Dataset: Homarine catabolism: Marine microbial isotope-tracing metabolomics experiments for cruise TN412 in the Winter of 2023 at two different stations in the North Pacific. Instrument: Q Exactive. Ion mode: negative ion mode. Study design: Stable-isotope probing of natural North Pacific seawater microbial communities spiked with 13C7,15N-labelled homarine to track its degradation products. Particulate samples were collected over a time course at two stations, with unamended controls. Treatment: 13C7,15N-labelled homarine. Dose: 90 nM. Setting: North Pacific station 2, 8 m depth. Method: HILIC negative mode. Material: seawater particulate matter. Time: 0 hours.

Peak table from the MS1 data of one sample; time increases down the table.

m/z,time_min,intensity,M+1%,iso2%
137.035,12.29,1.4e5,-,-
108.056,12.31,1.4e5,-,-
117.019,12.31,9.0e4,-,-
146.054,12.31,8.0e4,-,-
224.094,12.31,5.2e4,-,-
170.072,12.31,4.4e4,-,-
78.966,12.31,3.9e4,-,-
346.056,12.32,1.3e5,-,-
174.974,12.32,4.4e4,-,-
80.964,12.35,4.3e5,-,-
116.024,12.35,2.4e5,-,-
255.100,12.35,5.7e4,-,-
160.070,12.35,5.0e4,-,-
144.056,12.37,2.3e5,-,-
117.020,12.37,9.9e4,-,-
242.105,12.37,6.4e4,-,-
96.976,12.40,1.2e5,-,-
108.056,12.42,1.4e5,-,-
104.034,12.42,7.4e4,-,-
214.933,12.42,4.8e4,-,-
192.089,12.42,4.2e4,-,-
92.013,12.42,4.1e4,-,-
77.968,12.42,4.0e4,-,-
61.115,12.43,1.8e5,-,-
156.000,12.43,7.9e4,-,-
207.953,12.43,4.4e4,-,-
61.004,12.45,5.5e4,-,-
119.048,12.46,4.4e4,-,-
214.048,12.48,2.8e5,-,-
117.019,12.48,7.7e4,-,-
208.950,12.48,5.4e4,-,-
108.056,12.51,1.6e5,-,-
214.081,12.51,8.5e4,-,-
207.088,12.51,5.1e4,-,-
226.073,12.51,5.1e4,-,-
141.066,12.51,4.8e4,-,-
93.033,12.52,2.2e5,-,-
172.070,12.52,6.0e4,-,-
149.962,12.52,5.7e4,-,-
93.019,12.52,4.6e4,-,-
135.038,12.52,4.6e4,-,-
211.912,12.54,4.1e4,-,-
94.913,12.55,4.1e4,-,-
205.159,12.57,7.0e4,-,-
135.982,12.57,4.4e4,-,-
151.062,12.58,1.5e5,-,-
255.100,12.58,7.2e4,-,-
178.073,12.58,5.2e4,-,-
108.032,12.58,4.9e4,-,-
189.041,12.58,4.2e4,-,-
188.082,12.58,4.1e4,-,-
272.054,12.62,5.8e4,-,-
302.007,12.62,5.2e4,-,-
259.994,12.62,5.1e4,-,-
117.020,12.63,9.8e4,-,-
61.027,12.63,7.0e4,-,-
154.947,12.63,4.7e4,-,-
168.027,12.65,1.2e5,-,-
244.016,12.65,1.2e5,-,-
152.059,12.65,6.7e4,-,-
315.069,12.65,6.4e4,-,-
112.985,12.65,4.9e4,-,-
157.011,12.65,4.2e4,-,-
186.025,12.66,4.1e5,19,19
202.003,12.66,1.1e5,-,-
147.042,12.66,1.0e5,-,-
226.018,12.66,5.2e4,-,-
117.091,12.66,4.5e4,-,-
108.044,12.68,5.2e4,-,-
152.034,12.68,4.7e4,-,-
61.001,12.69,3.8e5,-,-
194.997,12.69,1.2e5,-,-
129.091,12.69,7.6e4,-,-
85.003,12.69,6.1e4,-,-
109.003,12.69,4.7e4,-,-
164.065,12.69,4.6e4,-,-
230.068,12.69,4.6e4,-,-
214.082,12.71,1.2e5,-,-
61.036,12.71,9.7e4,-,-
69.016,12.71,5.7e4,-,-
227.105,12.71,5.3e4,-,-
149.071,12.71,4.2e4,-,-
218.068,12.71,4.1e4,-,-
111.019,12.72,2.0e5,-,-
116.034,12.72,7.2e4,-,-
100.998,12.72,6.5e4,-,-
190.062,12.72,6.1e4,-,-
144.043,12.72,4.5e4,-,-
120.019,12.74,1.7e5,-,-
117.020,12.74,1.3e5,-,-
123.030,12.74,5.8e4,-,-
94.963,12.74,5.0e4,-,-
207.088,12.74,4.6e4,-,-
93.020,12.74,4.6e4,-,-
96.911,12.74,4.2e4,-,-
107.037,12.75,1.1e5,-,-
197.083,12.75,5.3e4,-,-
99.055,12.75,5.2e4,-,-
160.070,12.77,5.3e4,-,-
78.958,12.77,4.7e4,-,-
